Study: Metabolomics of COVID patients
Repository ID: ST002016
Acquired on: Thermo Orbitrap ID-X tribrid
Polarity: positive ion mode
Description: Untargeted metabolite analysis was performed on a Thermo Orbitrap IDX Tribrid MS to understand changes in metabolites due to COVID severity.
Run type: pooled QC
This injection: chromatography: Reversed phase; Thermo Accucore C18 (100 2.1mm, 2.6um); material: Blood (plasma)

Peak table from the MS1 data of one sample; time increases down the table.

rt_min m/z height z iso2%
10.71 550.6287 3.2e5 - -
10.71 173.5358 2.8e5 - -
10.71 637.3049 2.5e5 - -
10.71 485.2902 1.8e5 - -
10.72 321.2401 1.7e6 1 -
10.72 106.9639 1.6e6 - -
10.72 313.2737 9.8e5 1 -
10.72 393.2793 8.0e5 - -
10.72 299.2581 4.7e5 - -
10.72 333.2764 4.4e5 - -
10.72 397.3106 4.2e5 - -
10.72 363.2869 3.6e5 - -
10.72 441.2636 2.9e5 2 -
10.72 267.1742 1.7e5 - -
10.73 70.9806 6.0e5 - -
10.73 683.4334 4.3e5 1 -
10.73 311.2945 3.6e5 - -
10.73 381.2793 3.6e5 - -
10.73 634.4519 2.9e5 - -
10.73 363.2199 2.6e5 - -
10.73 419.2507 2.4e5 - -
10.73 727.4593 2.4e5 - -
10.73 183.1015 2.1e5 - -
10.73 323.2944 1.7e5 - -
10.73 87.0293 1.7e5 - -
10.74 595.3814 1.6e6 1 -
10.74 639.4074 8.5e5 1 -
10.74 289.1309 4.1e5 - -
10.74 285.1374 2.7e5 - -
10.74 321.1570 2.4e5 - -
10.74 262.1506 2.4e5 - -
10.74 397.2375 1.9e5 - -
10.74 372.2160 1.8e5 - -
10.74 476.2769 1.7e5 - -
10.74 371.2771 1.6e5 - -
10.75 546.4000 8.2e5 1 -
10.75 458.3475 8.1e5 1 -
10.75 485.3471 4.7e5 1 -
10.75 590.4261 3.9e5 1 -
10.75 287.2068 3.9e5 - -
10.75 383.2949 3.7e5 1 -
10.75 227.1276 3.5e5 - -
10.75 529.3735 3.1e5 1 -
10.75 271.1581 3.0e5 - -
10.75 350.2030 2.7e5 - -
10.75 328.1900 2.5e5 - -
10.75 89.0419 2.4e5 - -
10.75 573.3995 2.4e5 - -
10.76 331.2244 7.5e5 1 -
10.76 502.3737 7.1e5 1 -
10.76 297.2403 6.9e5 - -
10.76 272.2585 6.5e5 1 -
10.76 441.3208 6.3e5 1 -
10.76 414.3213 5.9e5 - -
10.76 397.2945 5.8e5 1 -
10.76 236.0958 4.5e5 - -
10.76 335.2557 4.3e5 - -
10.76 306.1769 3.8e5 2 -
10.76 384.1932 3.5e5 - -
10.76 250.0862 3.1e5 - -
10.76 284.1639 2.7e5 - -
10.76 370.2950 2.4e5 - -
10.76 294.2403 2.4e5 - -
10.76 283.2247 2.2e5 - -
10.76 327.2507 2.1e5 - -
10.76 173.5367 2.0e5 - -
10.76 275.2582 2.0e5 - -
10.76 161.0295 2.0e5 - -
10.76 403.3183 1.9e5 - -
10.76 107.0524 1.8e5 - -
10.76 376.3186 1.7e5 - -
10.77 307.2245 3.4e5 - -
10.77 336.3261 2.6e5 - -
10.77 284.0836 2.4e5 - -
10.78 116.9482 1.3e6 - -
10.78 118.9638 1.1e6 - -
10.78 349.1773 2.7e5 - -
10.78 387.2051 2.3e5 - -
10.78 538.3504 2.0e5 - -
10.79 101.0962 1.0e6 - -
10.79 427.2454 4.5e5 - -
10.80 73.0650 1.0e6 - -
10.80 267.2295 3.6e5 - -
10.80 526.2928 3.5e5 1 -
10.80 433.2923 2.8e5 - -
10.80 374.3027 2.6e5 - -
10.80 429.2611 2.0e5 - -
10.80 521.3446 1.6e5 - -
10.82 502.2927 8.7e5 1 -
10.82 355.2819 7.1e5 1 -
10.82 289.2738 5.2e5 1 -
10.82 352.3209 3.3e5 - -
10.82 477.3186 2.3e5 - -
10.83 106.9639 1.7e6 - -
10.83 425.2871 2.4e5 - -
10.83 129.1023 1.7e5 - -
10.84 228.2322 7.2e5 1 -
10.84 250.2141 2.5e5 - -
10.84 299.2404 1.7e5 - -
10.85 270.6234 2.6e5 2 -
10.85 250.6346 2.1e5 - -
10.85 121.0680 1.7e5 - -
10.86 478.2927 1.6e6 1 -
10.86 309.2402 3.4e5 - -
10.86 399.3080 3.2e5 1 -
10.86 163.9766 1.8e5 - -
10.86 433.3652 1.6e5 - -
10.87 118.9638 1.1e6 - -
10.87 104.9482 8.9e5 - -
10.87 337.3077 8.4e5 1 -
10.87 187.0713 7.5e5 - -
10.87 121.9873 4.4e5 - -
10.87 473.3447 4.2e5 - -
10.87 90.9488 3.0e5 - -
10.87 517.3708 2.6e5 - -
10.87 443.3342 2.5e5 - -
10.87 129.0033 1.9e5 - -
10.87 242.2478 1.8e5 - -
10.87 97.1013 1.8e5 - -
10.88 122.9749 8.6e5 - -
10.88 429.3184 6.0e5 - -
10.88 385.2922 5.7e5 1 -
10.88 258.6234 4.6e5 2 -
10.88 253.2138 2.8e5 - -
10.88 257.0744 1.7e5 - -
10.88 338.3418 1.7e5 - -
10.89 102.0093 1.0e6 1 -
10.89 341.2660 6.2e5 - -
10.89 297.2404 3.9e5 - -
10.89 121.0165 3.5e5 - -
10.89 465.1532 1.6e5 - -
10.90 323.1754 1.1e6 1 -
10.90 101.0962 1.0e6 - -
10.90 143.0815 6.6e5 - -
10.90 89.9612 5.9e5 - -
10.90 377.2661 4.5e5 1 -
10.90 399.3578 3.0e5 - -
10.90 273.2061 2.8e5 - -
10.90 440.2770 2.5e5 - -
10.90 322.1676 2.2e5 - -
10.90 399.2054 2.0e5 - -
10.91 70.9806 1.3e6 - -
10.91 339.2505 6.2e5 1 -
10.91 297.2789 3.7e5 - -
10.91 357.2035 3.5e5 - -
10.91 203.1026 1.8e5 - -
10.91 235.2056 1.6e5 - -
10.91 335.2211 1.6e5 - -
10.92 120.1020 1.2e6 - -
10.92 124.9724 1.9e5 - -
10.93 405.3339 2.7e5 1 -
10.93 313.2561 1.8e5 - -
10.93 76.9534 1.6e5 - -
10.93 309.1674 1.6e5 - -
10.94 152.9692 8.4e5 - -
10.94 317.1789 7.7e5 1 -
10.94 301.2013 4.1e5 - -
10.94 73.0136 3.4e5 - -
10.94 335.1516 3.1e5 - -
10.94 540.3660 3.1e5 - -
10.94 159.9822 3.0e5 - -
10.94 353.3414 2.4e5 - -
10.94 134.0379 1.7e5 - -
10.95 375.3232 3.0e5 - -
10.95 169.0859 2.5e5 - -
10.96 277.2139 3.1e5 - -
10.96 427.3030 2.6e5 - -
10.96 191.0678 1.5e5 - -
10.97 120.1020 1.1e6 - -
10.97 102.0093 1.0e6 - -
10.97 381.3158 3.3e5 - -
10.97 300.2898 2.2e5 - -
10.97 294.9199 1.6e5 - -
10.97 285.1738 1.6e5 - -
10.98 313.1687 7.3e5 1 -
10.98 379.3001 4.8e5 - -
10.98 299.1894 4.7e5 - -
10.98 317.1622 4.2e5 - -
10.98 267.1632 4.0e5 - -
10.98 267.2295 3.6e5 - -
10.98 333.2487 1.9e5 - -
10.98 285.1358 1.8e5 - -
10.98 319.1576 1.7e5 - -
10.98 87.0815 1.6e5 - -
10.98 249.1096 1.6e5 - -
10.99 128.0707 7.7e5 - -
10.99 315.2381 3.9e5 - -
10.99 278.2455 3.2e5 - -
10.99 259.6310 1.9e5 - -
11.00 70.9807 1.5e6 - -
11.00 325.2560 1.6e5 - -
11.01 454.2927 1.1e6 1 -
11.01 355.3025 5.5e5 - -
11.01 183.1015 1.9e5 - -
11.01 311.1517 1.8e5 - -
11.01 466.2927 1.7e5 - -
11.02 480.3084 6.2e5 1 -
11.02 365.2844 4.8e5 1 -
11.02 375.2505 1.6e5 - -
11.03 419.2293 2.8e5 - -
11.03 339.1842 2.3e5 - -
11.03 251.0890 1.5e5 - -
11.04 325.2921 1.4e6 - -
11.04 683.5426 1.4e6 1 8
11.04 433.2093 1.3e6 1 38
11.04 348.3107 1.2e6 1 -
11.04 515.3960 1.1e6 2 -
11.04 369.2399 7.5e5 1 -
11.04 496.3396 5.3e5 1 -
11.04 239.2369 5.0e5 - -
11.04 282.2792 4.8e5 - -
11.04 507.4072 4.3e5 2 -
11.04 342.2688 2.8e5 2 -
11.04 309.1309 2.8e5 - -
11.04 293.1789 2.8e5 - -
11.04 431.2088 2.6e5 - -
11.04 339.1778 2.2e5 - -
11.04 381.1883 2.1e5 - -
11.04 88.3163 1.7e5 - -
11.05 343.1726 3.2e5 - -
11.05 323.1466 2.8e5 - -
11.05 327.1779 2.5e5 - -
11.05 130.9651 1.8e5 - -
11.05 132.9430 1.8e5 - -
11.05 281.0483 1.7e5 - -
11.07 106.9639 1.7e6 - -
11.08 101.0962 1.0e6 - -
11.08 283.1516 1.6e5 - -
11.10 379.2817 1.6e6 1 -
11.10 357.2997 3.0e5 - -
11.10 143.9590 2.5e5 - -
11.10 367.3002 2.4e5 - -
11.10 441.2522 2.2e5 - -
11.10 309.2973 1.8e5 - -
11.10 265.1046 1.7e5 - -
11.10 339.2891 1.6e5 - -
11.11 369.3513 6.6e5 1 -
11.11 337.2050 4.4e5 - -
11.11 253.6312 3.2e5 - -
11.11 326.2955 3.0e5 - -
11.11 335.1669 2.5e5 - -
11.11 270.2791 2.3e5 - -
11.11 325.2715 1.9e5 - -
11.12 365.1997 1.5e6 1 -
11.12 303.2170 9.8e5 - -
11.12 335.2432 6.5e5 1 -
11.12 349.2222 3.0e5 - -
11.12 290.6393 2.8e5 2 -
11.12 321.2276 2.3e5 - -
11.12 385.2347 2.3e5 - -
11.14 542.3241 6.4e5 1 -
11.14 232.9855 3.2e5 - -
11.14 390.0746 1.6e5 - -
11.15 409.3106 2.6e5 - -
11.15 182.9023 1.9e5 - -
11.17 118.9638 1.1e6 - -
11.17 122.9749 9.4e5 - -
11.17 117.9893 4.1e5 - -
11.17 495.3274 3.7e5 - -
11.17 144.9920 2.0e5 - -
11.17 228.1958 2.0e5 - -
11.17 501.3762 1.6e5 - -
11.18 102.9704 5.5e5 - -
11.18 116.9871 3.4e5 - -
11.18 132.9028 3.1e5 - -
11.18 457.3498 2.2e5 - -
11.19 544.3398 1.5e6 - -
11.19 216.9111 3.0e5 - -
11.19 292.1487 2.7e5 - -
11.21 149.0121 1.5e6 - -
11.21 518.3240 9.5e5 1 -
11.21 134.9965 8.5e5 - -
11.21 291.0211 2.7e5 - -
11.21 169.0858 2.3e5 - -
11.22 119.0190 1.9e6 - -
11.22 106.9639 1.6e6 - -
11.22 104.9482 7.8e5 - -
11.22 108.9593 6.5e5 - -
11.22 258.9947 5.9e5 - -
11.22 214.9176 2.9e5 - -
11.23 73.0650 9.1e5 - -
11.23 413.3237 6.0e5 1 -
11.23 278.6392 5.5e5 - -
11.23 154.9646 3.6e5 - -
11.23 429.2522 3.3e5 1 -
11.23 103.0068 3.0e5 - -
11.23 202.9319 2.2e5 - -
11.23 345.2998 2.1e5 - -
11.23 327.2893 1.8e5 - -
11.23 162.9914 1.7e5 - -
11.24 168.9803 8.9e5 - -
11.24 144.9808 7.6e5 - -
11.24 88.9528 5.5e5 - -
11.24 86.9641 1.6e5 - -
11.25 116.9595 5.8e5 - -
11.25 116.9879 3.8e5 - -
11.27 116.9482 1.5e6 - -
11.27 288.6334 2.9e5 - -
11.28 521.3431 1.4e6 1 -
11.28 512.3346 7.7e5 1 -
11.28 271.6583 6.8e5 2 -
11.28 303.6471 6.3e5 2 -
11.28 490.2903 6.2e5 1 -
11.28 262.6366 5.0e5 2 -
11.29 253.6313 1.9e6 2 -
11.29 101.0962 1.0e6 - -
11.29 88.9912 3.3e5 - -
11.29 130.9652 2.0e5 - -
11.30 106.9639 1.6e6 - -
11.30 568.3398 4.9e5 1 -
11.30 275.6445 4.7e5 2 -
11.30 116.9887 2.1e5 - -
11.31 119.0190 1.6e6 - -
11.32 258.6503 3.6e5 - -
11.32 130.9652 2.3e5 - -
11.32 417.3701 1.6e5 - -
11.33 73.0650 9.2e5 - -
11.33 455.3342 5.8e5 1 -
11.33 566.3217 5.7e5 1 -
11.33 283.6583 5.6e5 2 -
11.33 300.6334 3.6e5 2 -
11.33 267.6557 1.7e5 - -
11.33 424.7964 1.6e5 - -
11.34 70.9806 1.8e6 - -
11.34 516.3060 6.5e5 1 -
11.34 445.7931 6.3e5 2 -
11.34 275.6256 2.8e5 - -
11.34 277.0054 2.6e5 - -
11.34 432.7855 2.4e5 2 -
11.34 462.8122 2.1e5 - -
11.34 438.3061 1.7e5 - -
11.34 308.1721 1.7e5 - -
11.35 463.3139 2.2e5 - -
11.35 538.3053 1.6e5 - -
11.36 470.8011 6.9e5 2 -
11.36 328.2240 2.0e5 - -
11.36 339.2868 1.9e5 - -
11.36 116.9885 1.8e5 - -
11.36 183.1015 1.6e5 - -
11.37 496.3301 2.7e5 - -
11.37 394.7591 1.9e5 - -
11.37 413.2145 1.6e5 - -
11.38 119.0190 1.4e6 - -
11.38 295.1945 1.2e6 1 -
11.38 345.1932 8.6e5 1 39
11.38 313.1673 5.2e5 - -
11.38 313.2050 4.9e5 - -
11.38 357.2485 3.2e5 - -
11.38 311.2431 2.0e5 - -
11.38 377.2193 1.9e5 - -
11.38 329.2537 1.6e5 - -
11.39 327.2207 9.2e5 - -
11.39 551.4346 2.6e5 - -
11.39 308.9937 2.2e5 - -
11.39 315.1627 2.1e5 - -
11.39 361.2798 2.0e5 - -
11.39 326.3053 1.7e5 - -
11.39 285.0945 1.5e5 - -
11.40 120.1020 9.7e5 - -
11.40 101.0962 9.2e5 1 -
11.40 343.2692 5.2e5 - -
11.40 251.1254 3.1e5 - -
11.40 546.3555 2.5e5 - -
11.40 183.1015 1.9e5 - -
11.41 293.1725 1.6e5 - -
11.42 283.1153 3.5e5 - -
11.42 169.0858 2.6e5 - -
11.42 86.9559 2.1e5 - -
11.42 551.3128 1.7e5 - -
11.43 321.2101 6.7e5 1 -
11.43 284.2948 6.7e5 1 -
11.43 367.2152 5.7e5 - -
11.43 337.2588 3.3e5 - -
11.43 311.1466 3.1e5 - -
11.43 407.7668 2.0e5 - -
11.43 526.3052 1.8e5 - -
11.43 99.0918 1.6e5 - -
11.43 127.0755 1.5e5 - -
11.44 288.6333 8.3e5 2 -
11.44 339.1827 3.7e5 - -
11.44 288.6522 2.8e5 - -
11.44 239.1254 2.5e5 - -
11.44 420.7747 2.2e5 - -
11.44 279.1204 1.9e5 - -
11.44 309.1673 1.9e5 - -
11.44 237.1459 1.6e5 - -
11.45 271.6582 1.4e6 2 -
11.45 467.7874 5.0e5 - -
11.45 289.6310 3.8e5 - -
11.45 310.3105 3.6e5 - -
11.45 253.1410 3.1e5 - -
11.45 295.1153 2.7e5 - -
11.45 353.1569 2.3e5 - -
11.45 163.0389 1.6e5 - -
11.46 381.2818 7.4e5 - -
11.46 381.2782 3.3e5 - -
11.46 519.4169 2.4e5 - -
11.46 399.1989 2.1e5 - -
11.46 548.2993 1.9e5 - -
11.46 307.1516 1.8e5 - -
